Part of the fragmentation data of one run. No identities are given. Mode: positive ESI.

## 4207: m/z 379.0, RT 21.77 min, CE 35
310.1	40
311.0	100

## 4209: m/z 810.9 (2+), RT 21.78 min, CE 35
665.8	15
679.9	48
680.5	52
722.6	18
736.3	85
737.0	100
787.9	14
793.3	14
1164.5	30
1165.5	13

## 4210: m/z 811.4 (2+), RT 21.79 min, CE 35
666.5	7
680.2	46
681.1	12
723.2	9
736.7	100
737.5	23
788.2	19
793.3	7
1164.6	14
1165.6	13

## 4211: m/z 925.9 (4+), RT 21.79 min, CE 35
889.5	38
897.5	41
898.3	25
901.8	34
910.3	35
911.1	25
1148.0	27
1185.8	85
1197.2	100
1202.2	29

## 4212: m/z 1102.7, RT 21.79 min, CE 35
485.2	27
486.3	30
647.4	34
648.5	26
665.3	96
666.4	100
892.4	15
1044.5	22
1083.6	14
1084.7	50

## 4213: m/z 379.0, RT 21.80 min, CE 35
310.0	34
311.0	100

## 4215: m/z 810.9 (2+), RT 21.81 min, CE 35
666.1	22
680.1	82
722.7	25
736.3	100
737.0	88
788.2	36
793.2	13
1065.5	14
1164.5	29
1165.6	15

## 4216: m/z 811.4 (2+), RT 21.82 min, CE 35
666.2	10
680.4	58
722.8	13
736.7	100
737.5	34
788.2	20
789.1	8
793.6	12
1164.5	11
1165.5	15

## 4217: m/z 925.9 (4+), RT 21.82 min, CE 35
890.7	38
893.5	58
897.5	54
898.4	57
910.3	43
1179.9	37
1185.8	63
1196.6	100
1197.4	85
1202.5	47

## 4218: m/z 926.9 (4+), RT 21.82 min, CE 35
890.1	39
898.5	45
910.7	39
1154.2	39
1161.6	40
1185.5	51
1186.4	75
1196.9	100
1197.6	44
1202.4	45

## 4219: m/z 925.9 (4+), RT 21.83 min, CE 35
889.2	49
890.4	32
897.7	100
1153.4	39
1156.4	27
1182.8	27
1185.8	96
1196.4	45
1197.0	72
1202.2	31

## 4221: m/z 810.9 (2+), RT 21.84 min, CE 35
666.1	12
680.1	64
722.6	15
736.6	100
737.4	15
788.1	20
1065.5	9
1164.5	17
1165.5	9
1221.5	8

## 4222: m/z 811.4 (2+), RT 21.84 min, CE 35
666.1	16
679.9	31
680.5	58
722.7	17
736.3	52
737.0	100
788.0	14
788.7	19
1164.6	18
1165.6	16

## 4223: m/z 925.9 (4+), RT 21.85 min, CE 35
889.4	31
893.5	37
898.0	74
901.9	45
910.2	37
1137.7	32
1183.2	29
1185.8	65
1186.6	34
1196.9	100

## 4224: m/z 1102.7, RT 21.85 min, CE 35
485.3	17
486.3	22
647.3	28
648.3	34
665.3	85
666.3	100
892.4	10
1044.5	28
1083.8	12
1084.6	47

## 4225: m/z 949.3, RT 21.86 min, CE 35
359.1	31
479.5	32
577.4	44
739.6	61
749.7	100
750.8	29
764.9	22
769.4	71
865.4	33
874.4	31

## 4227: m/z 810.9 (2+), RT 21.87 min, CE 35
665.9	12
680.1	82
722.8	19
736.4	100
737.0	85
788.1	26
1065.5	11
1164.6	31
1165.6	14
1221.6	12

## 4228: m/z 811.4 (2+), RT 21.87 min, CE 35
666.2	13
680.1	52
680.9	12
723.1	11
736.7	100
737.4	24
788.2	21
789.0	8
1164.5	15
1165.6	13

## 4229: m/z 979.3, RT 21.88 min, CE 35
331.0	40
332.3	40
358.9	39
479.1	60
582.3	35
816.0	44
834.5	42
847.1	37
922.6	48
962.5	100

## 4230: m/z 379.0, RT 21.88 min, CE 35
310.0	29
311.0	100

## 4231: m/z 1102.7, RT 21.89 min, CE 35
485.3	17
486.2	16
607.3	10
647.2	23
648.4	32
665.3	79
666.4	100
892.4	14
1044.4	26
1084.7	42

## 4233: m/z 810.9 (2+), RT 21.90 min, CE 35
665.8	16
680.1	77
722.6	22
736.3	94
737.0	100
788.1	29
1065.4	12
1164.5	28
1165.6	16
1221.6	14

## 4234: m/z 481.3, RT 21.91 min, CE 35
303.3	16
371.2	72
427.2	12
445.2	100
463.1	22

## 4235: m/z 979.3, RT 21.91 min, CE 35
339.4	19
347.2	14
389.0	43
479.2	100
641.2	27
741.2	17
770.7	20
790.4	23
846.9	48
879.4	20

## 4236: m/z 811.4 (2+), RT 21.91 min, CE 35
666.2	16
680.3	59
681.1	11
722.9	17
736.8	100
737.5	37
788.6	19
793.8	10
1164.6	12
1165.6	20

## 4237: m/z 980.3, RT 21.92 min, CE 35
338.8	26
390.2	26
463.1	100
479.3	56
480.3	37
502.2	46
702.2	66
736.8	65
818.2	64
851.4	71

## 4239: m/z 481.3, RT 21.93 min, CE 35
303.3	16
371.3	77
427.3	17
445.2	100
463.2	32

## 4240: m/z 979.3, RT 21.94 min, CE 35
339.2	23
347.1	16
389.2	35
410.3	6
431.3	7
479.2	100
641.0	8
802.3	7
848.4	13
961.6	8

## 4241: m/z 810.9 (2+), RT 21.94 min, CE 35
665.8	8
680.1	52
722.6	14
736.6	100
737.5	11
788.2	17
793.2	8
1065.5	8
1164.6	19
1165.6	9

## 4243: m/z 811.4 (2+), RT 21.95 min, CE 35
666.2	11
679.9	25
680.5	28
736.7	100
737.5	20
788.2	20
801.8	8
1065.5	8
1164.5	16
1165.6	11

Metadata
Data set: Comparison of leaf metabolites among spinach varieties 2
